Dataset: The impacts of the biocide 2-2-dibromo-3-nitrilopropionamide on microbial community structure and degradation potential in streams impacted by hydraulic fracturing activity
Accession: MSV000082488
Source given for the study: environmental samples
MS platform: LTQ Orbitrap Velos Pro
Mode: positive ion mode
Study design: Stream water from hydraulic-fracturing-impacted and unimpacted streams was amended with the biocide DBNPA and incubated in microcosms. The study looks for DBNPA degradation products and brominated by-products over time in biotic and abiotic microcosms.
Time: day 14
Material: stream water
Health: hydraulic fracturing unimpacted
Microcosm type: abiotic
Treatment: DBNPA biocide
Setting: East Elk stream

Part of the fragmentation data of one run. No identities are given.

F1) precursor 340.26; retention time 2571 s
331.254	857;
322.035	323;
308.205	68;
307.202	79;
291.209	69;
276.728	999;
267.723	58;
228.159	52;
227.176	173;
210.149	265

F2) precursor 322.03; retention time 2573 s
305.028	41;
304.024	813;
303.040	34;
295.024	999;
267.029	22;
251.034	749;
223.039	68;
175.002	22

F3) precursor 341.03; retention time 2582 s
331.756	265;
331.254	728;
323.019	61;
322.035	117;
277.229	310;
276.728	999;
267.722	41;
228.160	69;
227.176	194;
210.149	311

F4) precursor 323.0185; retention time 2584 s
323.020	999;
305.224	12;
305.029	15;
304.026	87;
295.025	169;
251.035	133;
223.040	14

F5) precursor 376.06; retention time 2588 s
366.714	21;
366.211	68;
359.040	611;
357.229	40;
341.029	999;
326.168	21;
323.019	150

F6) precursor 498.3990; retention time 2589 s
482.344	40;
482.321	127;
481.339	999;
481.304	100;
471.353	56;
382.234	50;
355.223	125;
354.239	103;
337.212	173;
255.171	86

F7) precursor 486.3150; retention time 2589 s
469.310	999;
468.307	844;
451.300	48;
356.226	410;
355.223	544;
338.216	350;
337.212	357;
246.190	42;
245.186	111;
210.149	42

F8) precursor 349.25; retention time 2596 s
341.235	232;
340.733	999;
340.242	104;
331.071	172;
321.051	721;
303.040	187;
291.199	192;
290.707	261;
282.194	331;
277.202	181

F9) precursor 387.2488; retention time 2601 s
387.251	116;
369.240	999;
369.082	24;
355.225	321;
337.214	442;
242.177	36;
228.161	38;
227.177	40;
210.150	38

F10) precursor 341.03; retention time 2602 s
331.755	215;
331.254	641;
322.035	67;
291.710	36;
277.229	281;
276.728	999;
267.723	39;
228.159	63;
227.175	182;
210.149	320

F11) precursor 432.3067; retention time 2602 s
415.065	96;
414.080	999;
387.090	86;
333.847	83;
322.916	156;
321.922	54;
320.919	227;
318.923	42;
210.950	47;
208.953	51

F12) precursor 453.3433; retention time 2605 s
453.347	856;
436.340	283;
435.336	999;
417.326	38;
343.309	24;
336.230	169;
226.193	92;
210.150	53;
209.166	186

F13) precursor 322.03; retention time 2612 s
322.035	61;
305.027	62;
304.024	999;
303.040	58;
295.023	796;
251.034	600;
223.039	61;
175.002	24

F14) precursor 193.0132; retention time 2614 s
193.013	625;
187.917	59;
178.911	158;
176.045	186;
175.003	100;
174.149	107;
165.053	72;
165.018	999;
164.049	223;
150.066	69

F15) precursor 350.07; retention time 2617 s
350.066	999;
341.234	36;
340.744	26;
331.071	95;
322.035	747;
321.051	352;
304.024	90;
303.040	107

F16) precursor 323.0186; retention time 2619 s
323.020	999;
305.224	13;
305.029	35;
304.026	230;
295.025	152;
251.035	118;
223.040	12;
175.003	7

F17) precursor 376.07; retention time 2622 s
366.714	35;
366.211	109;
359.040	627;
357.229	62;
341.029	999;
326.682	29;
323.018	149

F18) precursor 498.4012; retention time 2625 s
482.344	150;
482.285	70;
481.338	999;
481.302	324;
480.727	80;
382.234	112;
355.223	179;
354.238	159;
337.212	236;
255.170	95

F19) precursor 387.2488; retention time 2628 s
370.242	150;
369.238	999;
356.226	41;
355.223	319;
338.216	47;
337.212	365;
242.175	28;
228.160	30;
227.176	38;
210.149	21

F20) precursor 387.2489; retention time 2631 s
387.251	104;
369.240	999;
369.082	20;
355.225	322;
337.214	446;
259.203	20;
242.176	34;
228.161	39;
227.177	43;
210.150	37

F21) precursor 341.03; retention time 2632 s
331.756	212;
331.254	656;
322.035	79;
277.229	300;
276.728	999;
267.722	33;
228.159	72;
227.175	183;
211.152	31;
210.149	320

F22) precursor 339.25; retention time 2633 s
330.738	999;
330.246	160;
321.003	69;
307.202	163;
290.707	554;
282.194	145;
275.720	78;
267.207	58;
251.888	68;
210.149	63

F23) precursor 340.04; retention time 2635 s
331.254	605;
330.738	174;
330.246	48;
322.035	261;
291.208	58;
290.707	124;
276.728	999;
228.159	52;
227.175	162;
210.149	244

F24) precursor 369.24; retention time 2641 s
351.069	999;
350.066	283;
337.212	117;
323.038	21

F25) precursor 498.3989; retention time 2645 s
481.338	782;
480.727	113;
480.329	343;
453.344	999;
453.166	208;
383.237	745;
382.234	244;
354.237	191;
338.216	104;
337.212	154

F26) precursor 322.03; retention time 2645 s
322.035	186;
304.024	999

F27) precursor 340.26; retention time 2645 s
331.254	705;
322.035	322;
291.209	32;
277.229	32;
276.728	999;
267.723	33;
255.170	38;
228.159	50;
227.175	167;
210.149	255

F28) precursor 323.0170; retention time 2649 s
323.018	999;
305.027	80;
304.024	572;
295.024	101;
251.034	79;
175.002	13

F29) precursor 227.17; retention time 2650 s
218.170	33;
213.178	125;
209.165	999;
117.139	28;
100.112	97

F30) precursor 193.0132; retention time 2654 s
193.013	623;
178.911	168;
176.046	158;
175.002	90;
174.149	124;
166.061	55;
165.053	180;
165.018	999;
164.050	441;
149.023	79

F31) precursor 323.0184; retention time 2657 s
323.018	999;
306.029	9;
305.027	192;
296.027	5;
295.024	258;
267.029	6;
251.034	216;
223.039	24;
175.003	9

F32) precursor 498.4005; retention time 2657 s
482.343	136;
481.338	999;
481.302	324;
467.322	241;
382.233	183;
369.238	308;
355.222	205;
354.238	196;
337.212	365;
255.170	92

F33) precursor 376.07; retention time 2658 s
366.211	20;
359.040	583;
357.229	48;
341.029	999;
323.018	161

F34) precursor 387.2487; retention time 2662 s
370.242	169;
369.238	999;
356.226	47;
355.223	327;
338.216	49;
337.212	416;
242.175	29;
228.159	35;
227.175	41;
210.149	27

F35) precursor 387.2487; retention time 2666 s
387.251	119;
369.240	999;
355.225	334;
337.214	446;
242.176	36;
228.161	40;
227.177	45;
210.150	40

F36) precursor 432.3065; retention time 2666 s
415.064	104;
414.080	999;
387.091	135;
333.847	102;
322.916	235;
321.922	46;
320.919	341;
318.922	53;
210.950	71;
208.954	50

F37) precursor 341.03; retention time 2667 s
331.756	198;
331.254	638;
322.035	63;
277.229	294;
276.728	999;
267.723	36;
228.160	64;
227.176	180;
211.152	31;
210.149	290

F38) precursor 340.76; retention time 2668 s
331.756	168;
331.254	629;
322.249	25;
322.035	185;
277.230	277;
276.728	999;
267.723	31;
228.160	58;
227.176	183;
210.149	286

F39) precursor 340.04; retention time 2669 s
331.254	655;
330.246	51;
322.249	29;
322.035	322;
290.707	28;
276.728	999;
267.723	42;
228.160	56;
227.175	156;
210.149	252

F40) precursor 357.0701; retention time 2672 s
348.242	528;
347.756	311;
347.738	695;
347.249	711;
338.216	370;
291.193	207;
290.707	151;
282.194	130;
250.154	999;
216.123	291

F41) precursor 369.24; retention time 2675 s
351.069	999;
350.066	144;
337.212	240;
210.149	21

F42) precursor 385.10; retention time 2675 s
376.744	150;
376.252	68;
375.262	55;
368.254	36;
368.077	999;
367.222	76;
367.093	134;
366.061	56;
353.207	357;
350.066	45

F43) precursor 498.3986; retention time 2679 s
481.338	999;
480.728	140;
480.328	485;
470.370	141;
453.343	971;
453.165	530;
383.237	938;
382.233	343;
354.239	250;
337.212	186

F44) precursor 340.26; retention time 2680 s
331.254	678;
330.748	58;
330.246	84;
322.035	249;
277.229	66;
276.728	999;
267.723	43;
228.159	52;
227.175	183;
210.149	268

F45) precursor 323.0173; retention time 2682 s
323.019	999;
305.028	110;
304.024	950;
295.024	69;
251.034	56;
175.003	20

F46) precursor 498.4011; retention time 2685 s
481.340	806;
480.728	112;
480.331	322;
453.345	999;
453.168	353;
383.239	551;
382.236	196;
371.304	102;
354.241	106;
337.212	164

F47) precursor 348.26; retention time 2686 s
343.307	216;
339.740	34;
339.252	999;
330.246	35;
284.725	60;
275.720	58;
267.883	36;
249.872	92;
243.170	187;
226.144	79

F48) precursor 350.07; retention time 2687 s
350.066	999;
331.071	53;
322.055	21;
322.035	921;
321.051	199;
304.024	127;
303.040	63

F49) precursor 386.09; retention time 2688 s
376.745	59;
369.088	71;
368.077	999;
367.087	59;
367.073	67;
351.043	52;
350.066	146;
282.110	55;
202.050	60;
175.003	109

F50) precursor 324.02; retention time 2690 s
324.022	999;
305.028	609;
295.024	790;
251.034	608;
223.039	60

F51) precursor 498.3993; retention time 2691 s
482.343	203;
482.286	120;
481.338	999;
481.302	412;
481.104	117;
382.234	221;
355.223	255;
354.238	193;
337.212	373;
255.170	117

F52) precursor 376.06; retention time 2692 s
366.713	24;
366.211	54;
359.040	589;
357.229	41;
341.029	999;
323.018	152

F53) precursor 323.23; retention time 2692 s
323.233	154;
305.223	171;
305.028	696;
304.024	999;
295.024	484;
251.034	363;
223.039	38;
175.002	24

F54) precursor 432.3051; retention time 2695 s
415.306	63;
415.082	408;
388.091	51;
336.228	83;
322.916	744;
321.923	41;
320.919	999;
318.922	121;
210.950	182;
208.953	138

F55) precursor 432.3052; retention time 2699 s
415.065	67;
414.080	999;
387.091	106;
333.847	46;
322.916	184;
321.922	28;
320.919	278;
318.922	30;
210.951	39;
208.953	47

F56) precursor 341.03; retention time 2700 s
331.756	244;
331.254	659;
322.035	34;
277.229	347;
276.728	999;
267.723	28;
228.159	65;
227.175	168;
211.152	31;
210.149	288

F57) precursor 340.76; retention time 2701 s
331.756	199;
331.254	665;
322.035	131;
277.229	287;
276.728	999;
267.723	28;
228.159	66;
227.175	164;
211.152	32;
210.149	309

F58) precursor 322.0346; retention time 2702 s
322.036	203;
304.025	999;
175.003	21

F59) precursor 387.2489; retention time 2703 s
370.242	179;
369.238	999;
356.226	52;
355.223	334;
338.216	47;
337.212	442;
242.175	36;
228.159	40;
227.175	47;
210.149	34

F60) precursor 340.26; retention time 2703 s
331.254	633;
330.748	32;
330.246	41;
322.034	302;
277.229	35;
276.727	999;
267.722	35;
228.159	52;
227.175	166;
210.149	246

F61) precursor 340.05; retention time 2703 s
331.254	643;
330.749	31;
330.246	62;
322.249	23;
322.034	216;
276.727	999;
267.722	28;
228.159	51;
227.175	162;
210.149	241

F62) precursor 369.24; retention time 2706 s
369.238	334;
351.069	728;
350.066	999;
337.212	870;
323.038	28;
322.035	22;
242.175	60;
228.160	53;
227.176	40;
210.149	137

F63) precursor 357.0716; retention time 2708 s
348.243	501;
347.755	501;
347.738	554;
347.249	999;
338.216	182;
322.035	76;
290.707	148;
283.718	96;
282.696	106;
282.194	125

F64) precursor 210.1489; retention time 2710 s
210.149	605;
192.138	368;
182.154	999;
164.143	81;
140.071	255;
128.071	617;
126.091	92;
112.076	78;
111.044	281;
100.112	134

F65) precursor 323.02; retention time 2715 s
323.020	999;
305.029	125;
304.025	976;
295.025	73;
251.035	60;
175.003	23

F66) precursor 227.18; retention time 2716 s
218.170	36;
213.178	125;
209.165	999;
117.139	25;
100.112	102

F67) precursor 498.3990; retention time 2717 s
481.338	442;
481.104	64;
480.726	83;
480.354	132;
453.343	999;
453.166	198;
383.237	107;
371.302	98;
354.238	59;
337.212	93

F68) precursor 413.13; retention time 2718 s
404.795	92;
404.293	356;
403.791	277;
395.779	83;
395.276	43;
395.124	234;
395.066	104;
368.077	999;
340.762	47;
340.259	39

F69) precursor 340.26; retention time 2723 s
331.756	37;
331.254	653;
322.248	24;
322.034	184;
277.229	67;
276.727	999;
267.722	37;
228.159	50;
227.175	168;
210.149	261

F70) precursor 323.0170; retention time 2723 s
323.019	999;
305.028	161;
295.024	228;
251.034	185;
223.039	19

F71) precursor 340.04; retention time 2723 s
331.254	642;
330.246	28;
322.249	24;
322.034	168;
276.727	999;
267.722	36;
228.159	49;
227.175	163;
210.149	242

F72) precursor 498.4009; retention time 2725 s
482.346	163;
482.320	146;
482.287	109;
481.340	999;
481.304	437;
481.105	108;
382.235	172;
355.224	227;
354.240	200;
337.213	310

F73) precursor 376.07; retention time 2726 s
366.211	47;
359.040	606;
357.229	29;
341.029	999;
323.018	170

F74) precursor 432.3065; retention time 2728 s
415.307	49;
415.082	419;
414.987	114;
388.091	51;
336.228	100;
322.916	739;
320.919	999;
318.922	105;
210.950	155;
208.953	132

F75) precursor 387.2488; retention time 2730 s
387.251	118;
369.240	999;
355.225	329;
337.214	457;
242.176	37;
228.161	41;
227.177	44;
210.150	41

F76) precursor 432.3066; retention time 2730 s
415.065	75;
414.080	999;
387.091	152;
333.847	33;
322.916	180;
321.922	23;
320.919	215;
318.922	28;
210.950	51;
208.953	53

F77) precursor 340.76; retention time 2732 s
331.755	170;
331.254	633;
322.035	101;
277.229	256;
276.728	999;
267.722	35;
228.159	57;
227.175	179;
211.152	27;
210.149	275

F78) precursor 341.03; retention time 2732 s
331.755	218;
331.254	625;
322.034	36;
277.229	328;
276.728	999;
267.723	28;
228.159	61;
227.175	177;
211.152	35;
210.149	286

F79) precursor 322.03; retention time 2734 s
304.025	999

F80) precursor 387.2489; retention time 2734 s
370.242	199;
369.238	999;
356.226	56;
355.223	325;
338.216	54;
337.212	430;
242.175	35;
228.159	39;
227.175	43;
210.149	33

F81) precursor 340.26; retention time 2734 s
331.755	30;
331.254	656;
322.248	20;
322.034	213;
277.229	49;
276.727	999;
267.722	30;
228.159	55;
227.175	168;
210.149	260

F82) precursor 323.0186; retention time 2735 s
323.018	999;
305.027	120;
295.024	208;
251.034	166;
223.039	16

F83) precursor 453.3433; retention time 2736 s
453.346	959;
436.339	298;
435.336	999;
417.326	40;
343.309	26;
337.234	23;
336.230	183;
226.193	104;
210.150	55;
209.166	183

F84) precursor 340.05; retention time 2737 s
331.256	657;
322.251	25;
322.036	110;
276.729	999;
267.724	41;
228.161	52;
227.177	180;
210.150	260

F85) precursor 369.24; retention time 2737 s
351.069	999;
350.066	196;
337.212	277;
210.149	25

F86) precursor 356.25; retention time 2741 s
347.741	999;
347.249	582;
338.216	248;
337.212	49;
291.199	107;
290.707	222;
284.210	167;
283.718	92;
282.194	282;
227.176	48

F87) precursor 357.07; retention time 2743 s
348.243	657;
347.759	150;
347.740	999;
347.249	567;
291.209	96;
291.198	89;
290.707	234;
284.209	100;
282.696	113;
282.194	177

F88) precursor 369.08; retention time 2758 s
360.257	122;
351.069	331;
350.066	999;
337.212	494;
305.730	62;
242.175	30;
228.159	27;
227.175	23;
210.149	74

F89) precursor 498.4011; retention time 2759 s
482.345	125;
482.319	144;
481.338	999;
481.302	270;
481.103	79;
480.726	97;
382.233	148;
355.223	164;
354.239	116;
337.212	249

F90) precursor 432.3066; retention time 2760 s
415.082	508;
388.092	60;
336.229	60;
323.919	43;
322.916	806;
321.922	60;
320.919	999;
318.922	127;
210.950	177;
208.953	146

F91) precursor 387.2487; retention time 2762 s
387.251	111;
369.240	999;
355.225	333;
337.214	443;
242.176	36;
228.161	40;
227.177	43;
210.150	41

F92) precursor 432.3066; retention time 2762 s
415.067	59;
414.082	999;
387.092	113;
371.722	36;
333.848	36;
322.917	106;
320.920	262;
227.061	38;
210.951	79;
208.954	46

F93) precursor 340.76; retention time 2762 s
331.757	184;
331.256	653;
322.036	52;
277.231	279;
276.729	999;
267.724	34;
228.161	67;
227.177	169;
211.153	30;
210.150	308

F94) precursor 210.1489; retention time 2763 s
210.149	999;
192.138	254;
182.154	691;
147.117	69;
140.071	186;
128.071	436;
112.076	63;
111.044	211;
100.112	74;
100.076	66

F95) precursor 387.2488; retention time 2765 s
370.244	220;
369.240	999;
356.228	67;
355.225	341;
338.218	44;
337.214	522;
242.177	48;
228.161	55;
227.177	59;
210.150	63

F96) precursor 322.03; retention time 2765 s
304.025	999;
295.025	42;
251.035	32

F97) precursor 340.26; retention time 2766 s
331.757	57;
331.256	644;
322.251	22;
322.036	75;
277.231	82;
276.729	999;
267.724	34;
228.160	50;
227.177	190;
210.150	265

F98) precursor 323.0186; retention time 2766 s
323.019	999;
305.028	78;
295.024	208;
251.034	165;
223.039	16

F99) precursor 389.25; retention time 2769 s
371.244	999;
370.242	127;
369.238	68;
357.229	246;
356.226	52;
339.218	149;
338.216	34;
337.212	27

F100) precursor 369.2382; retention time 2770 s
360.759	55;
360.257	52;
352.072	157;
351.069	430;
338.216	338;
337.212	999;
242.175	65;
228.160	62;
227.176	49;
210.149	101
